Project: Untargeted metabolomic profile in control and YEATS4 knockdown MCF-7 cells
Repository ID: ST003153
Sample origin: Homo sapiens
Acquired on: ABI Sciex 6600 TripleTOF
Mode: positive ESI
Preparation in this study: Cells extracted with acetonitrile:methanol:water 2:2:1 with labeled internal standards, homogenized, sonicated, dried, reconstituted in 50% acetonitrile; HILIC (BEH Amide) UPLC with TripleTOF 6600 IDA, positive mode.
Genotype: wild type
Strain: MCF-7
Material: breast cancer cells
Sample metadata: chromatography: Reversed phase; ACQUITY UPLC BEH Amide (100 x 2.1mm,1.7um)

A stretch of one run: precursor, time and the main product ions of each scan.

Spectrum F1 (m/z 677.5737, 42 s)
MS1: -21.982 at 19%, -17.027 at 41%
172.1726:4 175.9382:4 282.2856:7 338.2745:7 352.1680:7 353.1630:7 415.2700:7 459.3033:7 477.4143:7 535.4473:7 616.4231:7 617.4284:34 627.4773:7 644.5211:11 650.3928:7 659.5175:7 661.4932:7 677.5659:100

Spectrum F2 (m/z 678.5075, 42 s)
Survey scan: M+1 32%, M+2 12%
85.1043:8 87.0483:8 89.0620:17 127.1495:6 131.0778:8 133.0919:58 175.1060:11 177.1165:25 219.1325:6 221.1489:6 265.1768:8 291.2432:22 335.2673:10 535.3335:11 573.4175:6 617.4529:6 661.4714:77 678.5137:100

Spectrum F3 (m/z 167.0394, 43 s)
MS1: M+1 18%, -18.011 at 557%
43.0176:33 48.9380:33 57.0342:33 65.0407:67 69.9903:67 78.0422:33 79.0311:67 81.0731:33 93.0352:67 94.0519:33 106.1369:33 109.0685:33 111.0308:33 120.0429:33 121.0458:67 123.1609:33 139.1285:67 149.0309:100

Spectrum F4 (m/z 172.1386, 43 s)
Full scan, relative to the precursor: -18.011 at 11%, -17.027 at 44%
41.0398:11 43.0563:22 44.0077:11 46.0683:11 55.0553:55 56.0525:22 57.0714:22 58.0630:11 59.0513:22 64.9953:11 67.0542:100 68.0510:11 79.0561:22 81.0731:44 86.0638:22 109.1022:22 118.0693:22 155.0665:33

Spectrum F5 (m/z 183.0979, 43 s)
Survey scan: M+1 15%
42.0178:1 45.0326:1 46.0407:1 59.0492:3 64.0561:1 68.0267:3 80.9744:4 84.0831:3 90.8736:3 96.0537:4 98.9861:19 115.0545:14 123.0549:3 142.0647:5 153.0691:3 166.0649:3 168.0740:4 183.0989:100

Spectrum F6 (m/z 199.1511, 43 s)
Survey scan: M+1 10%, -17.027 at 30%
43.0195:6 47.9287:3 55.0574:10 57.0353:3 59.0524:6 67.0565:100 69.0727:10 71.0513:10 79.0561:10 81.0706:30 83.0874:13 93.0704:6 95.0878:13 107.0932:6 109.1008:57 139.0456:6 154.0950:6 183.0970:16

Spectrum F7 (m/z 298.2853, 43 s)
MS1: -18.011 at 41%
43.0563:17 44.0524:17 56.0504:17 57.0353:17 60.0436:17 67.0554:17 69.0727:25 81.0744:17 85.1043:17 94.0696:17 95.0919:25 107.0888:25 109.1052:17 135.0805:25 136.0672:100 210.1946:79 254.2182:42 271.2507:61

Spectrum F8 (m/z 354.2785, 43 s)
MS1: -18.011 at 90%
69.0716:50 70.0679:50 79.0561:75 81.0719:100 83.0822:50 91.0585:50 93.0718:50 95.0906:75 99.0826:50 109.1022:50 111.1167:50 119.0886:75 121.1015:75 123.1235:50 137.0987:50 139.1152:50 271.2530:50 308.2714:100

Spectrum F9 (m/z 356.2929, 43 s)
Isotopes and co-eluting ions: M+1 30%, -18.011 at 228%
45.0335:8 46.0302:8 74.0244:21 81.0719:17 83.0848:13 95.0892:17 97.1019:13 105.0739:13 119.0886:13 128.1467:13 261.0280:37 262.0349:100 274.1051:28 275.1135:17 292.2778:17 310.2882:32 320.2720:13 338.2797:35

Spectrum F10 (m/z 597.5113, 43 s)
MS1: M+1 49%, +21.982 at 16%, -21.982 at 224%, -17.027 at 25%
81.0693:29 93.0772:12 95.0892:12 97.1047:12 117.0743:18 121.1061:12 123.1235:12 133.1049:12 135.1246:12 145.1077:12 203.1819:12 262.0280:12 262.2624:12 268.2362:18 281.2194:12 311.2718:37 313.2884:23 597.5122:100

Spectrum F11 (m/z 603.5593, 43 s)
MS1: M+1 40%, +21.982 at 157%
83.0874:5 93.0718:3 95.0892:11 97.1047:5 109.1037:4 121.1015:4 135.1197:9 151.1521:4 153.1335:4 161.1379:3 195.1438:3 205.1921:3 247.2485:3 265.2569:9 313.2909:3 576.3896:10 597.4985:5 603.5529:100

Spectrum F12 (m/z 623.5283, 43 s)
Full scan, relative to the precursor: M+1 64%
67.0554:4 79.0599:4 81.0769:4 91.0559:6 93.0731:8 95.0892:4 97.1033:6 109.1037:4 117.0697:4 119.0901:4 121.1030:6 123.1172:4 131.0923:4 133.1065:4 265.2592:6 339.3092:8 603.5633:31 623.5302:100

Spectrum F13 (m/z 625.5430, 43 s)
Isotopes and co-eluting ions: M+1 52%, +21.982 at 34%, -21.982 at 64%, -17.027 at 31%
55.0563:2 57.0724:2 67.0531:5 81.0731:3 95.0878:5 107.0859:3 109.1052:3 121.1030:4 133.1065:3 203.1819:5 239.2441:4 265.2615:4 269.2384:3 339.3066:27 393.3073:3 598.3713:5 623.5302:11 625.5426:100

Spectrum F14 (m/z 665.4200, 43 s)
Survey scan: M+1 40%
199.1555:5 214.1331:5 235.2072:5 287.2469:5 334.1541:5 339.2989:12 340.2989:5 352.1680:9 361.3016:5 456.0592:5 479.9295:5 540.4247:5 553.3703:5 567.4329:7 601.9658:5 608.4517:5 625.5391:36 638.4131:100

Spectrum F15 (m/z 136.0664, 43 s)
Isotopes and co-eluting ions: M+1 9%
65.0146:6 67.0289:10 91.0572:8 92.0267:21 94.0437:10 109.0553:7 119.0395:100 136.0656:37

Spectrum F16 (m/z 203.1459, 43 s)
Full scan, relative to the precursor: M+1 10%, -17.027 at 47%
41.0416:3 43.0554:4 44.0496:31 69.0716:6 72.0821:3 77.0398:8 85.0122:4 86.0977:70 103.0554:5 104.0522:6 112.0252:7 113.0330:46 126.0395:12 130.0693:61 132.0498:100 144.0464:5 157.0803:17 158.0629:7

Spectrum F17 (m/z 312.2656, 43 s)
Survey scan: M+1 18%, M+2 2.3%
55.0553:9 58.0309:12 67.0554:26 69.0716:11 70.0668:82 81.0719:40 82.0670:22 83.0861:10 84.0458:29 93.0691:7 95.0865:9 97.1019:7 123.1188:9 132.0450:9 140.1482:100 162.1349:9 180.1443:39 198.1552:72

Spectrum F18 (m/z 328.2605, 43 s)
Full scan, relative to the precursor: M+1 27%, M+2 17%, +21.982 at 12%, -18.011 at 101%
57.0714:23 69.0704:23 70.0668:23 74.0244:88 79.0574:23 81.0693:38 95.0865:38 97.1033:23 98.9861:71 107.0888:23 109.1081:23 121.1030:23 123.1188:23 178.1279:30 198.1532:30 264.2439:66 282.2478:100 310.2436:87

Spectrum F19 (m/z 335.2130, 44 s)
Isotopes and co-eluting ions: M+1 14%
43.9322:5 55.0574:5 67.0554:8 69.0681:5 81.0744:8 95.0865:13 108.0172:5 109.1081:8 110.0998:8 138.0250:10 164.0409:13 210.1906:8 236.2191:10 254.2159:17 282.2549:8 290.1841:100 300.1800:8 318.1803:79

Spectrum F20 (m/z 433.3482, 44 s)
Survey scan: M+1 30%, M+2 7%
69.0774:12 81.0719:19 85.1017:19 120.0814:19 121.0736:12 133.1032:12 149.0961:12 159.1212:12 166.0957:12 169.0995:12 175.1599:12 195.1261:12 201.1576:12 253.2041:25 271.2159:58 289.2273:100 290.1913:25 318.1879:31

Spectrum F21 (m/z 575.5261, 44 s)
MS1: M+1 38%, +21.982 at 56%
69.0716:3 81.0706:6 83.0861:4 95.0865:4 97.1033:5 109.1022:4 121.1030:5 123.1219:4 135.1230:3 137.1349:2 149.1373:3 219.2220:2 237.2246:4 247.2485:2 265.2638:7 341.3237:2 548.3599:2 575.5262:100

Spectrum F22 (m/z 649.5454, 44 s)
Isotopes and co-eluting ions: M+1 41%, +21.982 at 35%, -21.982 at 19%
67.0577:1 69.0716:2 79.0574:2 81.0706:3 91.0599:2 93.0704:2 95.0878:3 105.0754:3 109.1067:2 117.0712:2 121.1046:2 131.0858:2 133.1065:2 247.2507:2 265.2638:4 339.2989:4 575.5295:23 649.5437:100

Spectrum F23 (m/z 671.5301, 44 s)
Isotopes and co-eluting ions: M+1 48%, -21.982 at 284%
69.0716:3 81.0731:5 91.0572:3 93.0758:3 95.0892:3 105.0739:7 107.0873:5 119.0901:7 121.1077:7 131.0907:5 133.1049:7 145.1077:5 171.1231:5 203.1899:5 269.2338:5 385.2827:24 644.4640:5 649.5366:100

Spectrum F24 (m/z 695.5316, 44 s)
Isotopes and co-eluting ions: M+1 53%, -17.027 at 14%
49.8953:3 79.0574:5 91.0572:8 93.0758:5 105.0725:5 107.0873:8 115.0907:3 119.0870:8 121.1092:5 129.0742:5 133.1049:10 145.1060:8 173.1440:5 201.1716:8 269.2407:5 385.2992:8 671.5252:33 695.5282:100

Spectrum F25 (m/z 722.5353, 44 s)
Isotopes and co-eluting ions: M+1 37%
45.0354:3 85.1069:4 89.0620:10 131.0730:4 133.0886:15 175.0985:4 177.1183:10 221.1426:5 247.2154:4 265.1677:5 291.2360:9 309.2024:5 317.2535:4 335.2854:4 579.3626:4 695.5319:7 705.5079:44 722.5305:100

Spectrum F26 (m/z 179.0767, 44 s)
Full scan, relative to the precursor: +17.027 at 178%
43.0213:7 59.0502:7 65.0384:13 68.0279:7 69.0494:7 70.0656:13 71.0004:13 87.0273:13 91.0586:13 109.0729:13 112.0237:27 113.0330:100 119.0564:27 121.0335:13 122.0421:13 126.0411:86 137.0641:34 144.0515:27

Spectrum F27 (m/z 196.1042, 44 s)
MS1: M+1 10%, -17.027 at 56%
81.0706:2 91.0572:100 107.0510:5 109.0670:3 118.0678:5 119.0533:61 136.0804:66 137.0641:71

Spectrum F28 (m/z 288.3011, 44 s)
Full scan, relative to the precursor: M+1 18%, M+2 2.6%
41.0398:5 43.0582:3 44.0515:3 56.0504:3 57.0714:37 70.0668:41 71.0880:31 85.1030:9 88.0767:69 91.0572:23 95.0865:3 106.0891:100 107.0510:5 119.0533:13 121.0304:5 136.0787:15 137.0625:11 288.2983:93

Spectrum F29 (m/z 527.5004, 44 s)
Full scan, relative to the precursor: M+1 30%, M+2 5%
60.0447:7 141.0748:2 153.0066:2 181.0717:2 197.0706:2 210.1885:3 254.2204:2 261.0326:45 271.2484:38 273.1032:5 274.1028:3 282.2809:4 300.3018:8 318.3158:4 355.0778:11 491.4790:2 509.4841:13 527.4968:100

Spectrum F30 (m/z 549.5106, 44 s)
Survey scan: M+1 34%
57.0724:3 71.0869:3 81.0706:3 83.0887:4 85.1017:2 95.0878:6 97.1033:3 109.1037:4 111.1226:2 121.1030:3 123.1204:3 135.1214:2 211.2187:3 237.2311:4 239.2441:3 265.2615:3 527.4968:3 549.5092:100

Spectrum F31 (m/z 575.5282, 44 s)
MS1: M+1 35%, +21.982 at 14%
67.0554:2 69.0704:2 81.0719:3 83.0874:3 95.0878:4 97.1020:3 109.1023:2 111.1211:2 121.1030:3 123.1204:2 135.1214:3 137.1366:1 149.1373:1 219.2158:1 237.2290:4 265.2615:3 549.5092:9 575.5297:100

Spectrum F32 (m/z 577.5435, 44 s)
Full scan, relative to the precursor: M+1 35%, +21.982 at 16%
57.0724:1 69.0716:1 71.0880:1 81.0731:2 83.0874:2 85.1030:1 95.0878:3 97.1047:2 109.1037:2 111.1197:1 121.1030:1 123.1204:1 135.1214:1 239.2441:3 247.2530:1 265.2661:3 575.5297:6 577.5408:100

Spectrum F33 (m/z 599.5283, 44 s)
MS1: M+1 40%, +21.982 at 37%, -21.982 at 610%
95.0906:2 239.2463:2 313.2834:7 577.5476:100 599.5237:17

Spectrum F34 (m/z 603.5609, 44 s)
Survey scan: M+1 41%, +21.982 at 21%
67.0588:1 69.0704:1 81.0719:2 83.0874:2 93.0718:1 95.0865:3 97.1033:2 109.1037:2 111.1182:1 121.1030:2 123.1219:1 135.1181:2 149.1356:1 151.1504:1 247.2530:2 265.2638:7 599.5340:2 603.5599:100

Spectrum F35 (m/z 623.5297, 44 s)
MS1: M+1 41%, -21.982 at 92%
265.2638:3 603.5565:100 605.4120:2 623.5268:31

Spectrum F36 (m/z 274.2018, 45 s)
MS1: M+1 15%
63.9066:3 67.0542:3 69.0728:5 70.0691:3 77.0325:3 84.0303:3 86.0990:46 93.0745:3 97.1061:5 106.0848:3 115.0621:3 132.0854:8 144.0853:100 159.0947:5 161.1184:5 191.0740:5 218.0957:5 228.1866:5

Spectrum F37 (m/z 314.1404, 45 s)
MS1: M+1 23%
43.0545:4 57.0342:4 67.0542:4 69.0716:4 71.0904:4 81.0694:6 83.0874:4 86.0951:4 93.0718:4 95.0879:9 99.0812:4 109.1082:4 121.1015:4 136.0689:9 144.0819:11 182.0887:96 197.0785:100 314.1423:94

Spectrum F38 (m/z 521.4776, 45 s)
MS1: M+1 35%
57.0714:6 67.0542:4 69.0728:6 71.0857:11 81.0719:10 83.0874:9 85.1030:9 95.0879:18 97.1034:9 109.1038:12 111.1197:4 121.1061:6 123.1204:6 135.1246:6 137.1366:3 209.1934:5 211.2126:10 521.4814:100

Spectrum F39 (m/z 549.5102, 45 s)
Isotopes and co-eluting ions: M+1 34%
69.0704:3 71.0869:5 81.0719:6 83.0874:5 85.1030:3 95.0879:6 97.1047:4 109.1052:5 111.1197:4 121.1046:4 123.1188:4 135.1198:5 211.2126:7 237.2225:3 239.2420:3 265.2593:3 521.4814:6 549.5092:100

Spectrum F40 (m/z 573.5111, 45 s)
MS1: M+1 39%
67.0554:2 69.0693:3 81.0744:2 95.0865:4 97.1047:2 109.1023:6 121.1046:3 211.2147:3 219.2179:2 237.2268:3 265.2616:2 549.5125:100 573.5120:51

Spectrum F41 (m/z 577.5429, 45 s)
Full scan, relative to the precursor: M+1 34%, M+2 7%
57.0724:1 67.0565:1 69.0716:1 71.0869:2 81.0719:2 83.0874:2 85.1043:1 95.0865:4 97.1034:2 109.1052:3 111.1197:1 121.1046:1 123.1188:1 135.1198:1 239.2420:3 247.2486:1 265.2593:3 577.5410:100

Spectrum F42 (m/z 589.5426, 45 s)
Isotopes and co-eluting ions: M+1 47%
239.2442:3 265.2570:2 577.5443:100 589.5417:16

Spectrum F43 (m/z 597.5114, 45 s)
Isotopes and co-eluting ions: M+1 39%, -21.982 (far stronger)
79.0561:8 81.0744:8 83.0874:8 93.0718:12 97.1034:8 109.1038:8 117.0682:8 119.0840:8 121.1092:8 137.1366:8 201.1677:8 213.1738:8 311.2744:29 313.2860:21 314.2917:8 354.8316:8 589.5452:39 597.5056:100

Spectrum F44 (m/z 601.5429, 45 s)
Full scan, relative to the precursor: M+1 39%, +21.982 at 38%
67.0554:3 81.0694:3 83.0887:2 85.1043:2 95.0892:4 105.0682:2 109.1052:3 121.1046:3 123.1188:3 135.1230:2 163.1494:2 177.1689:3 263.2489:4 265.2639:3 311.2669:3 313.2785:3 597.5090:7 601.5419:100

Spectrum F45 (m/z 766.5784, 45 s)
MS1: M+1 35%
577.5443:100 601.5453:4 749.5239:3 766.5682:11

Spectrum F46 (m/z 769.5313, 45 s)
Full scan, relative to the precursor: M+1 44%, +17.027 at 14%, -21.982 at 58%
195.0084:20 313.3009:2 339.2990:2 382.8618:2 449.2838:2 549.5092:2 575.5264:4 575.7793:2 576.5316:3 577.5443:100 578.5546:2 579.5522:2 580.5677:2 597.5056:7 749.5316:5 752.5550:2 766.5760:10 769.5322:57

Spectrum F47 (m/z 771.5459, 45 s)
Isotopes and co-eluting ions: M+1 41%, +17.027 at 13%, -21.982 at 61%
168.1378:1 170.9559:1 173.8122:1 175.0168:1 195.0124:26 196.0027:1 197.0154:1 277.3279:2 313.2810:2 515.2867:2 577.5544:4 578.5309:2 579.5793:2 580.5474:2 597.5227:4 599.5203:8 769.5399:9 771.5451:100

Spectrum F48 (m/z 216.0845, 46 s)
79.0574:15 91.0572:20 94.0683:10 104.0536:10 116.0531:10 117.0606:10 118.0740:10 122.0654:10 123.0736:15 129.0503:10 143.0699:15 162.0616:15 170.0714:15 171.0625:25 189.0744:15 198.0701:20 214.0715:20 216.0872:100

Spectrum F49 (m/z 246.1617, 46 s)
41.0398:9 55.0553:43 57.0703:20 58.9963:73 67.0554:66 69.0704:88 74.0050:11 76.0231:31 81.0719:76 83.0874:55 86.9920:66 88.0226:15 101.0423:21 105.0020:20 116.0547:19 142.1619:100 200.1504:34 229.1323:10

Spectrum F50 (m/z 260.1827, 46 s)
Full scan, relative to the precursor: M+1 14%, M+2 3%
55.0553:18 58.9963:10 67.0554:11 69.0716:12 72.0833:34 76.0231:6 79.0536:3 81.0706:9 83.0861:13 87.0287:16 95.0865:12 101.0437:6 105.0020:7 116.0577:5 142.1669:9 144.0836:100 156.1815:15 214.1661:7

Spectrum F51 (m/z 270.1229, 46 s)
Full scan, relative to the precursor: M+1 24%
91.0559:11 94.0669:4 105.0336:22 123.0689:36 137.0856:8 138.0565:12 144.0853:12 147.0713:4 150.0604:17 155.0910:4 210.0969:6 212.1143:4 223.1074:4 224.1119:29 240.1145:5 242.1265:92 252.1118:46 270.1247:100

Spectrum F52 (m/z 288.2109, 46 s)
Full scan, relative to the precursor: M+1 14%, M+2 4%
55.0553:28 57.0714:23 58.9963:19 67.0554:30 69.0693:42 76.0219:20 81.0706:34 83.0861:30 87.0287:46 95.0865:37 97.1034:23 101.0437:22 106.0906:17 109.1023:28 116.0547:19 184.2112:100 242.2031:37 271.1813:17

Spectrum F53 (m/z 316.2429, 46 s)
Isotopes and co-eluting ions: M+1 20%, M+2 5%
55.0553:26 57.0714:15 69.0728:39 72.0821:21 76.0219:15 81.0719:47 83.0861:26 86.0990:24 87.0287:25 88.0793:12 95.0865:36 96.0826:12 97.1020:20 101.0465:12 109.1023:16 184.2131:29 212.2433:100 270.2287:39

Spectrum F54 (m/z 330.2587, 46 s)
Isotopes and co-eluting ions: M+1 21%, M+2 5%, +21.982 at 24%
43.0563:19 57.0703:19 58.9952:22 67.0577:26 69.0728:36 81.0719:39 83.0874:25 86.0951:19 87.0287:56 95.0933:30 97.1020:33 109.1023:23 182.0905:41 212.2474:19 226.2630:66 284.2537:58 312.1229:100 330.2581:49

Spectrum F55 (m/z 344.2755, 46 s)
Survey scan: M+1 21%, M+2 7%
57.0693:16 67.0542:12 69.0693:21 76.0219:21 81.0719:44 83.0887:30 87.0287:24 91.0572:12 95.0879:48 97.1020:12 98.9861:12 101.0437:14 226.2567:15 240.2778:100 255.2186:18 298.2620:51 327.2462:16 344.2797:42

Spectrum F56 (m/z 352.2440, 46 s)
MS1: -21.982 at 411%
67.0577:2 69.0716:5 70.0656:2 79.0586:2 81.0719:14 86.9985:2 91.0546:2 93.0745:4 95.0906:6 104.0608:2 107.0888:4 116.0728:5 118.0678:5 119.0748:5 125.0176:40 154.0444:100 200.0550:23 352.2473:5

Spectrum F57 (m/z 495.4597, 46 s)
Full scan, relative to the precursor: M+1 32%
57.0714:16 69.0704:11 71.0881:21 74.0619:11 81.0694:11 83.0874:11 85.1017:16 91.0613:11 95.0920:16 97.1047:11 109.1023:27 114.0948:11 123.1204:11 211.2126:21 246.1537:16 268.3076:16 372.2992:16 495.4658:100

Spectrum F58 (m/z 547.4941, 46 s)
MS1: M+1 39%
55.0542:5 67.0565:5 69.0728:5 71.0869:8 81.0757:13 83.0861:8 86.0990:8 89.0634:5 95.0920:5 97.1020:8 109.1023:10 121.1061:8 149.1357:10 219.2200:8 237.2312:25 495.4564:8 529.4062:8 547.4982:100

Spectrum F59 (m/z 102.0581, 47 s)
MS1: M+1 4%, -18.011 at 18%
43.0185:8 44.0515:11 46.0311:13 56.0504:78 60.0447:4 74.0256:100 84.0471:21 85.0330:7 102.0591:6

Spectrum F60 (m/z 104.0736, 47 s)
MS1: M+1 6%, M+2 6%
44.0506:100

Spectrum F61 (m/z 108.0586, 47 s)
54.0340:22 81.0466:100 93.0609:4

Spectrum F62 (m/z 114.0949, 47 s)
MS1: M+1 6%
41.0389:28 42.0361:8 43.0573:11 44.0142:100 53.0386:8 54.0350:8 55.0532:31 58.0427:4 67.0554:8 68.0510:8 69.0716:31 70.0656:4 77.0460:8 79.0574:22 81.0504:11 83.8681:8 96.0826:8 114.0933:15

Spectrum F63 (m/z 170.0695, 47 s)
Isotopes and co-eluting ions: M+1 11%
43.0185:6 55.0553:6 58.9973:9 65.0407:9 70.0727:6 72.0845:15 79.0549:6 82.0695:6 84.0818:100 91.0559:6 92.0577:6 93.0596:20 94.0628:6 96.0454:6 123.0861:9 135.0381:9 139.0490:58 152.0623:9

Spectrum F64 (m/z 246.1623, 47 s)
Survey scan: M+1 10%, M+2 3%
41.0398:18 55.0553:39 57.0714:10 58.9963:100 67.0554:49 69.0704:80 76.0219:23 81.0706:72 83.0887:30 86.9919:58 88.0239:8 95.0878:8 101.0437:16 105.0034:20 116.0546:18 142.1619:73 200.1543:31 229.1322:11

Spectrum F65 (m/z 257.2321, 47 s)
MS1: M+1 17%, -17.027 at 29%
55.0553:80 58.9963:80 67.0554:60 69.0704:80 76.0207:40 81.0731:60 83.0899:60 86.9946:40 95.0878:60 97.1047:40 101.0437:40 104.9991:40 111.0811:40 142.1585:100 144.0853:40 181.0868:40 184.0624:40 200.1504:80

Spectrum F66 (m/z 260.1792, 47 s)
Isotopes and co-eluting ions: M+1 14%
43.0176:21 55.0553:41 57.0714:21 58.9995:21 67.0588:31 69.0728:54 72.0833:51 81.0706:31 82.0708:21 83.0874:99 87.0286:41 88.0253:21 91.0545:21 95.0906:76 97.1061:21 144.0870:100 156.1798:51 214.1640:31

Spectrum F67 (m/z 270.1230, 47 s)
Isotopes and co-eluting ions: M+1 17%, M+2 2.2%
45.0373:9 55.0563:6 58.0673:6 79.0536:6 81.0731:6 83.0899:6 87.0444:23 89.0607:12 91.0572:6 105.0351:15 123.0751:15 150.0621:9 210.1987:12 212.1102:9 224.1203:15 242.1265:66 252.1096:31 270.1247:100

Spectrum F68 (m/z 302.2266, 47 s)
43.0545:5 44.0506:5 57.0703:7 70.0656:9 71.0880:5 72.0809:6 88.0780:28 102.0932:9 106.0891:27 130.0677:10 156.0867:12 158.1018:8 168.0831:17 171.0956:100 269.1093:9 270.1270:7 284.3105:19 285.1500:13

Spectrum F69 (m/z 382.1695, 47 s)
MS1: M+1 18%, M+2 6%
95.0906:3 121.0999:3 171.0956:11 182.0564:47 194.0577:19 250.1230:100 284.3105:3 302.3144:20 336.3723:3 382.1664:11

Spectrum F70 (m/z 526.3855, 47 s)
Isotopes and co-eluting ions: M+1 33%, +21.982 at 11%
71.0869:9 88.0332:9 90.0582:9 94.0396:9 132.0821:9 141.8922:9 159.0947:39 182.0564:17 187.0911:9 188.0728:100 194.0597:9 205.1035:81 211.1575:9 250.1164:30 262.1327:13 294.2875:17 322.2847:17 329.2577:9

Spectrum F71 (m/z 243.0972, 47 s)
70.0679:2 81.0465:2 91.0545:9 92.0631:6 103.0582:5 118.0663:5 120.0859:2 121.0891:4 127.0576:4 145.0822:8 157.0697:6 170.0713:9 172.0933:100 197.0883:4 198.0760:88 200.0926:16 226.0875:4 243.0983:40

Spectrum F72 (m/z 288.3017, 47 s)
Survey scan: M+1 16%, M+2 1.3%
43.0554:2 57.0724:6 70.0667:8 71.0880:3 85.1042:2 88.0780:19 102.0946:4 106.0905:13 256.2748:10 270.2909:9 274.2842:51 288.3006:100

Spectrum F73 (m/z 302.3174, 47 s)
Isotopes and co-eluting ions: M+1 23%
57.0724:4 70.0656:6 71.0880:3 88.0780:15 102.0932:3 106.0891:11 168.0849:4 171.0955:16 270.2863:12 284.3056:8 285.1451:3 288.3030:100 302.3167:52

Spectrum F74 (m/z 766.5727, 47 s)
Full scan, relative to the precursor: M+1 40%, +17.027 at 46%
184.0776:4 339.3040:4 625.5425:100 766.5795:6
